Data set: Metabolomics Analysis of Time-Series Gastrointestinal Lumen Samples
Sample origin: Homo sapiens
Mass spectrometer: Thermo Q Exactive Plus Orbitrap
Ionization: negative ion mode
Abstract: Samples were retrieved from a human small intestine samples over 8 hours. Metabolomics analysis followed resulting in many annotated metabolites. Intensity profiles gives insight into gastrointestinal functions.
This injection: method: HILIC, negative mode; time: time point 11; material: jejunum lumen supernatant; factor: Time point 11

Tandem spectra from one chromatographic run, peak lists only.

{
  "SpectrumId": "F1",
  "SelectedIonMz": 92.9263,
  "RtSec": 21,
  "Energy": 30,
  "peaks": [[59.0018, 106], [78.1930, 100], [79.7611, 113], [92.9263, 999]]
}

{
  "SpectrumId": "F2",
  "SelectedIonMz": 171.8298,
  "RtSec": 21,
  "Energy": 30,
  "peaks": [[134.8637, 999], [136.8611, 941], [171.8297, 432]]
}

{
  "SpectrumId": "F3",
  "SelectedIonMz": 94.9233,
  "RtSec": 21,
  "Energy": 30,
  "peaks": [[56.9100, 176], [76.9683, 379], [79.9558, 198], [94.9232, 999]]
}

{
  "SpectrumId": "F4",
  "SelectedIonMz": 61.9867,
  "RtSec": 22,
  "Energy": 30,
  "peaks": [[61.9867, 999]]
}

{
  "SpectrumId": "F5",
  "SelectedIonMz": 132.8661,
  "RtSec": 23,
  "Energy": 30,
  "peaks": [[62.7215, 14], [62.9047, 15], [76.2756, 14], [77.1978, 15], [101.7476, 13], [132.8660, 999]]
}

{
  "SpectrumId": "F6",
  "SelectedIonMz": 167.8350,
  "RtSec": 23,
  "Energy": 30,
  "peaks": [[132.8660, 999], [167.8349, 206]]
}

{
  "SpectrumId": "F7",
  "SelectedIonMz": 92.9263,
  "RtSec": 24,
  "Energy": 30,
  "peaks": [[62.8562, 109], [75.3413, 110], [92.9263, 999]]
}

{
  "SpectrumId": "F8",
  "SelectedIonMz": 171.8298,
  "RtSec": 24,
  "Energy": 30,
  "peaks": [[134.8636, 999], [136.8611, 974], [171.8300, 383]]
}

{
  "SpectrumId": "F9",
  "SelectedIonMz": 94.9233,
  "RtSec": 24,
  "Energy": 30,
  "peaks": [[50.6452, 138], [63.8788, 183], [76.9686, 170], [94.9235, 999]]
}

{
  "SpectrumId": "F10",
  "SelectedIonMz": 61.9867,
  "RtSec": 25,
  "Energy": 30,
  "peaks": [[61.9867, 999]]
}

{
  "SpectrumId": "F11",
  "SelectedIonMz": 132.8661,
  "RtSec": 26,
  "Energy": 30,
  "peaks": [[55.9235, 14], [108.1458, 15], [132.8660, 999]]
}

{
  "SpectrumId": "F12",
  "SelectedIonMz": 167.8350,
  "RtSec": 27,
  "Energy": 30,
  "peaks": [[132.8660, 999], [167.8350, 209]]
}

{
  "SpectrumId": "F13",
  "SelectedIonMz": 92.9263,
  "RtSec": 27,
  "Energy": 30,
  "peaks": [[68.1250, 113], [80.7654, 105], [92.9264, 999]]
}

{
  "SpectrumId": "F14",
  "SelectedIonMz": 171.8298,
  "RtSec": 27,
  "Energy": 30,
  "peaks": [[134.8637, 892], [136.8610, 999], [171.8297, 378]]
}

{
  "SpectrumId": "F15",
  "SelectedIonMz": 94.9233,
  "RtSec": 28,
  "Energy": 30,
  "peaks": [[76.9686, 284], [94.9236, 999]]
}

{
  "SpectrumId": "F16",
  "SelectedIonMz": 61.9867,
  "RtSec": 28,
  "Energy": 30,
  "peaks": [[61.9867, 999]]
}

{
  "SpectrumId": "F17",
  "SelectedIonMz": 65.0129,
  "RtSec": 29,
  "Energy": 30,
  "peaks": [[53.4262, 11], [56.8973, 10], [65.0128, 999]]
}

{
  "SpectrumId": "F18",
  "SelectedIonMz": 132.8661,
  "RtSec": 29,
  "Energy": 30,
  "peaks": [[74.9945, 16], [82.5059, 16], [132.8660, 999]]
}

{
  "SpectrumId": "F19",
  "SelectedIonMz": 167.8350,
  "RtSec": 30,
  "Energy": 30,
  "peaks": [[132.8660, 999], [167.8348, 210]]
}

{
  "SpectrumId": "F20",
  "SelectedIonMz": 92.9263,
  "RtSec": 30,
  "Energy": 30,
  "peaks": [[57.9677, 115], [65.0131, 97], [78.0696, 114], [85.0897, 94], [90.8806, 119], [92.9263, 999]]
}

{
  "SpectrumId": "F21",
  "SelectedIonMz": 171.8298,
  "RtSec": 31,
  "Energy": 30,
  "peaks": [[134.8636, 999], [136.8609, 983], [171.8295, 372]]
}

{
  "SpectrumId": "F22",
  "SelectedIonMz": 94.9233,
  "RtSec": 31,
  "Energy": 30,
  "peaks": [[76.9685, 261], [84.9077, 162], [94.9236, 999]]
}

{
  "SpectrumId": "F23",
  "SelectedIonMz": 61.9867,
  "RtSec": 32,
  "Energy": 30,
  "peaks": [[61.9867, 999]]
}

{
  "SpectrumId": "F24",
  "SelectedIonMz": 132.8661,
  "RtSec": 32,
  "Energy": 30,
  "peaks": [[70.2211, 14], [132.8660, 999]]
}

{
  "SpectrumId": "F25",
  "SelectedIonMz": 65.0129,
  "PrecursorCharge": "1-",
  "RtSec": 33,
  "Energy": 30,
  "peaks": [[64.0050, 13], [65.0128, 999]]
}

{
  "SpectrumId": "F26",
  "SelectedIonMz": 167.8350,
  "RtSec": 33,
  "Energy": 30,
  "peaks": [[132.8660, 999], [167.8347, 193]]
}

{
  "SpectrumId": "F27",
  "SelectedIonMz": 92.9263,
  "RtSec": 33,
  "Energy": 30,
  "peaks": [[61.9904, 77], [73.8051, 78], [82.4585, 84], [92.9264, 999]]
}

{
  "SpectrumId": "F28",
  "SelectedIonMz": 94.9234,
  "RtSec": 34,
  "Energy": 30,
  "peaks": [[51.2099, 137], [57.6024, 158], [58.5296, 141], [61.6928, 128], [63.1578, 147], [76.9683, 318], [94.9234, 999]]
}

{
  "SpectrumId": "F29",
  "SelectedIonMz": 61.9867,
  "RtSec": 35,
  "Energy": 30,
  "peaks": [[61.9867, 999]]
}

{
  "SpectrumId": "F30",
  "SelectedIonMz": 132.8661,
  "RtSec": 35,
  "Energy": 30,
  "peaks": [[51.0819, 13], [82.7087, 17], [132.8660, 999]]
}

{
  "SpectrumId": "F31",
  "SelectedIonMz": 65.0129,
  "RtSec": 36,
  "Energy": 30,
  "peaks": [[64.0051, 23], [65.0128, 999]]
}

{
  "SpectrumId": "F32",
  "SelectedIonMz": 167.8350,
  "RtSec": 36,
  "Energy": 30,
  "peaks": [[132.8660, 999], [167.8349, 227]]
}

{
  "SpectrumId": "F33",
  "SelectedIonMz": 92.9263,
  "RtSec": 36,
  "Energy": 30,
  "peaks": [[53.9138, 84], [67.0712, 85], [72.0231, 93], [81.9562, 89], [92.9262, 999]]
}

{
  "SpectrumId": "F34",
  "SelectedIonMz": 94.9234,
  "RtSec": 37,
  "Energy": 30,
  "peaks": [[61.3639, 127], [76.9685, 475], [83.7019, 130], [94.9231, 999]]
}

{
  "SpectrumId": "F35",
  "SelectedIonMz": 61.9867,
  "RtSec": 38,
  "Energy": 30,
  "peaks": [[61.9867, 999]]
}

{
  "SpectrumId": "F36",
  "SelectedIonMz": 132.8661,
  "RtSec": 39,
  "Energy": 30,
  "peaks": [[57.9204, 16], [62.9241, 14], [88.9648, 17], [132.8660, 999]]
}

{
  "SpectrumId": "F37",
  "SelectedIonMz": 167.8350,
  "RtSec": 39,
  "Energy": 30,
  "peaks": [[132.8660, 999], [167.8353, 192]]
}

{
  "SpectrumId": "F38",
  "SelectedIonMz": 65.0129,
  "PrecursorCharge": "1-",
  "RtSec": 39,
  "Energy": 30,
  "peaks": [[58.6393, 12], [65.0128, 999]]
}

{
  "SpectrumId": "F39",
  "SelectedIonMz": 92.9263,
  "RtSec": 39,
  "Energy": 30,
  "peaks": [[84.4343, 78], [92.9263, 999]]
}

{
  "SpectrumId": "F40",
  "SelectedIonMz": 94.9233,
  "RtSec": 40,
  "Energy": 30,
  "peaks": [[54.0512, 105], [76.9683, 232], [94.9232, 999]]
}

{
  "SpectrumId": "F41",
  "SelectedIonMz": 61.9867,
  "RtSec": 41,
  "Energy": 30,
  "peaks": [[61.9867, 999]]
}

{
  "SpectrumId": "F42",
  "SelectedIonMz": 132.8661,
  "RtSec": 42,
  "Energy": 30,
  "peaks": [[51.4425, 13], [53.4475, 14], [59.7595, 18], [63.3564, 17], [64.6701, 17], [76.7132, 17], [79.2164, 15], [85.2551, 14], [88.4035, 14], [89.1579, 16], [101.4320, 14], [117.5739, 14], [126.7440, 15], [127.4380, 15], [129.6729, 18], [132.8661, 999]]
}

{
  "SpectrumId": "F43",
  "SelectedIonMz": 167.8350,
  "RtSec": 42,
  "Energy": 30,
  "peaks": [[132.8661, 999], [167.8350, 231]]
}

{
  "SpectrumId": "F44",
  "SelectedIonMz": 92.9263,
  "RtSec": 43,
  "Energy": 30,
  "peaks": [[65.0128, 93], [70.2361, 82], [92.9262, 999]]
}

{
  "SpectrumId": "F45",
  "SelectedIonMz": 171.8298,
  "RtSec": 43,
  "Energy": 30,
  "peaks": [[134.8635, 934], [136.8610, 999], [171.8296, 415]]
}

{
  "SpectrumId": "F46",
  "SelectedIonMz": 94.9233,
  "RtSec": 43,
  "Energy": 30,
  "peaks": [[68.9963, 163], [76.9684, 248], [94.9234, 999]]
}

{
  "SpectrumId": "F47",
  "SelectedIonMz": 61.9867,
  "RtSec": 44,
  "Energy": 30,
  "peaks": [[61.9867, 999]]
}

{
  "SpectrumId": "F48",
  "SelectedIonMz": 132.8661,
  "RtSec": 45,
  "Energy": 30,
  "peaks": [[56.0081, 17], [59.9714, 13], [101.9035, 13], [132.8661, 999]]
}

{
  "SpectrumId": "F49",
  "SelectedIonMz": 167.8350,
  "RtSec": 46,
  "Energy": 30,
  "peaks": [[132.8660, 999], [167.8349, 219]]
}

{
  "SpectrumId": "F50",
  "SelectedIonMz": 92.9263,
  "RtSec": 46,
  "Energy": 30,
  "peaks": [[78.6806, 126], [92.9265, 999]]
}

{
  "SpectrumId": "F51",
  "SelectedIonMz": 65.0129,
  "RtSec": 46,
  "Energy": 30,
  "peaks": [[64.0050, 22], [65.0128, 999]]
}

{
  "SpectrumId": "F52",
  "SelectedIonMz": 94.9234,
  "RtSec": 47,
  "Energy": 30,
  "peaks": [[64.9040, 125], [76.9683, 227], [94.9235, 999]]
}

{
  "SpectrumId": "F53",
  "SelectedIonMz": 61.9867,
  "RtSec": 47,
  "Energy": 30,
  "peaks": [[61.9867, 999]]
}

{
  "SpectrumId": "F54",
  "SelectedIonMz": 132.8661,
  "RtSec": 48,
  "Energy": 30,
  "peaks": [[56.7062, 16], [65.5436, 15], [94.4321, 17], [105.5597, 18], [127.0163, 18], [132.8660, 999]]
}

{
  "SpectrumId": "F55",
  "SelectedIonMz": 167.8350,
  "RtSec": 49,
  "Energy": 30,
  "peaks": [[132.8660, 999], [167.8349, 213]]
}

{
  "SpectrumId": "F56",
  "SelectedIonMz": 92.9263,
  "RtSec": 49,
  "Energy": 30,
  "peaks": [[53.1920, 87], [55.3988, 85], [58.9914, 76], [59.2793, 95], [62.6303, 85], [65.6100, 97], [88.6828, 91], [92.9262, 999]]
}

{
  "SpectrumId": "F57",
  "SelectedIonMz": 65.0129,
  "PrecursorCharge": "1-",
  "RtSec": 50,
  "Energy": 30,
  "peaks": [[54.3313, 10], [65.0128, 999]]
}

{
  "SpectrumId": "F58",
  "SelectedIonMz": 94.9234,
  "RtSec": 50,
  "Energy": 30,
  "peaks": [[56.9746, 120], [76.9683, 486], [94.9234, 999]]
}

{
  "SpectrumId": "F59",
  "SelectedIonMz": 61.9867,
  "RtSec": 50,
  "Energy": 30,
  "peaks": [[61.9867, 999]]
}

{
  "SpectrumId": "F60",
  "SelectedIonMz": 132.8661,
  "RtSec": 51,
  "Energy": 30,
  "peaks": [[50.8203, 16], [60.9052, 19], [77.3943, 14], [79.7588, 15], [86.3385, 15], [86.5865, 15], [132.8660, 999]]
}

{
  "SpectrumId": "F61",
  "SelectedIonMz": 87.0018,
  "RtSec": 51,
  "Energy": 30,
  "peaks": [[87.0018, 999]]
}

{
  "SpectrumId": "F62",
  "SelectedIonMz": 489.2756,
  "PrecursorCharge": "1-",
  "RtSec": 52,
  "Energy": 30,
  "peaks": [[283.1091, 999]]
}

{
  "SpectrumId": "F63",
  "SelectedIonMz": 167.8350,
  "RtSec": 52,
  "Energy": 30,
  "peaks": [[132.8661, 999], [167.8348, 197]]
}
